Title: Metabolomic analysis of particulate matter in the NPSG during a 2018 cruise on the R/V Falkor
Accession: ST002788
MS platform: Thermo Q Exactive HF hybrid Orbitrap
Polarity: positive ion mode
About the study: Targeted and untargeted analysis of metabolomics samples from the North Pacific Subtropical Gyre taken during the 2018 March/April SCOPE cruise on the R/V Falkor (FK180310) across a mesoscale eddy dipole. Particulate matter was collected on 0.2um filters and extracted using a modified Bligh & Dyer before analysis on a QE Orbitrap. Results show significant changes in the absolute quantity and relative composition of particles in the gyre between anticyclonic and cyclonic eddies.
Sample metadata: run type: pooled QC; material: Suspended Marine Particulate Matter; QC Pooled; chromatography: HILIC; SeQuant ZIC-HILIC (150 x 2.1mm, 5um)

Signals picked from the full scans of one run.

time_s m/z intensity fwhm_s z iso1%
187 350.254 5.5e4 30 - -
188 84.081 6.1e4 7 - -
189 105.045 5.2e4 5 - -
190 116.071 2.2e5 24 - -
190 125.079 1.1e5 19 - -
190 98.061 9.6e4 296 - -
190 249.154 7.8e4 21 - -
190 330.228 7.4e4 83 - -
190 313.126 6.6e4 47 - -
190 478.302 6.3e4 56 - -
190 476.286 5.7e4 15 - -
190 289.165 5.4e4 31 - -
190 318.155 4.8e4 7 - -
190 346.186 1.1e5 267 - -
190 213.099 8.6e4 197 - -
190 113.071 7.0e4 66 - -
190 271.191 6.2e4 15 - -
190 329.196 6.1e4 65 - -
190 295.190 6.0e4 29 - -
190 292.139 5.6e4 7 - -
190 221.118 5.1e4 16 - -
190 462.270 5.1e4 8 - -
192 172.091 1.4e5 14 - -
192 154.080 1.3e5 15 - -
192 214.065 7.5e4 19 - -
192 183.113 6.7e4 45 - -
192 97.085 4.8e4 8 - -
193 164.107 5.1e4 11 - -
194 137.107 5.8e4 17 - -
194 381.232 5.5e4 11 - -
194 309.168 5.0e4 5 - -
195 273.095 9.9e4 36 - -
195 112.051 6.5e4 21 - -
195 207.102 6.2e4 12 - -
195 275.149 4.8e4 4 - -
196 383.153 1.1e5 22 - -
196 83.050 6.6e4 29 - -
199 194.068 5.1e4 7 - -
200 161.005 8.2e4 10 - -
200 339.142 6.1e4 28 - -
201 362.181 6.5e4 32 - -
201 114.111 5.1e4 10 - -
201 101.108 4.9e4 5 - -
202 184.181 6.1e4 23 - -
202 367.173 5.9e4 20 - -
202 73.532 5.4e4 25 - -
203 179.143 5.9e4 26 - -
203 124.112 4.4e4 7 - -
204 256.155 7.3e4 18 - -
204 173.129 6.8e4 44 - -
204 121.973 5.3e4 6 - -
204 462.270 4.9e4 10 - -
205 215.092 7.8e4 112 - -
205 281.137 5.9e4 11 - -
205 446.275 5.0e4 13 - -
205 149.082 5.0e4 14 - -
206 167.143 4.9e4 8 - -
207 181.128 3.5e5 23 - -
207 207.138 6.5e4 51 - -
207 290.269 5.8e4 5 - -
207 172.133 5.3e4 16 - -
207 339.179 4.9e4 6 - -
208 84.081 6.1e4 7 - -
208 216.123 6.0e4 30 - -
208 424.254 5.2e4 14 - -
209 128.107 5.6e4 17 - -
210 164.101 1.3e5 20 - -
210 160.097 6.3e4 22 - -
211 137.107 5.6e4 5 - -
211 96.089 5.5e4 9 - -
213 299.185 6.4e4 23 - -
214 274.092 1.2e5 17 - -
214 141.047 9.8e4 23 - -
214 112.084 6.7e4 80 - -
215 243.207 5.6e4 6 - -
215 184.105 5.5e4 6 - -
215 153.128 6.9e4 46 - -
215 330.228 6.7e4 4 - -
215 307.195 5.8e4 18 - -
216 350.254 6.1e4 14 - -
216 147.092 5.8e4 20 - -
217 143.070 4.9e4 5 - -
218 198.113 6.1e4 19 - -
218 83.050 5.9e4 16 - -
218 97.040 5.7e4 34 - -
218 359.207 5.4e4 9 - -
219 185.154 7.4e4 145 - -
219 113.097 6.3e4 24 - -
219 252.916 4.9e4 9 - -
219 446.275 4.9e4 6 - -
220 149.014 8.2e4 98 - -
221 355.174 6.0e4 5 - -
221 128.107 5.6e4 17 - -
221 323.147 5.5e4 9 - -
221 283.283 5.1e4 7 - -
221 243.207 4.8e4 6 - -
224 115.087 7.8e4 17 - -
225 100.025 7.0e4 100 - -
225 73.533 5.5e4 11 - -
225 119.090 7.3e4 23 - -
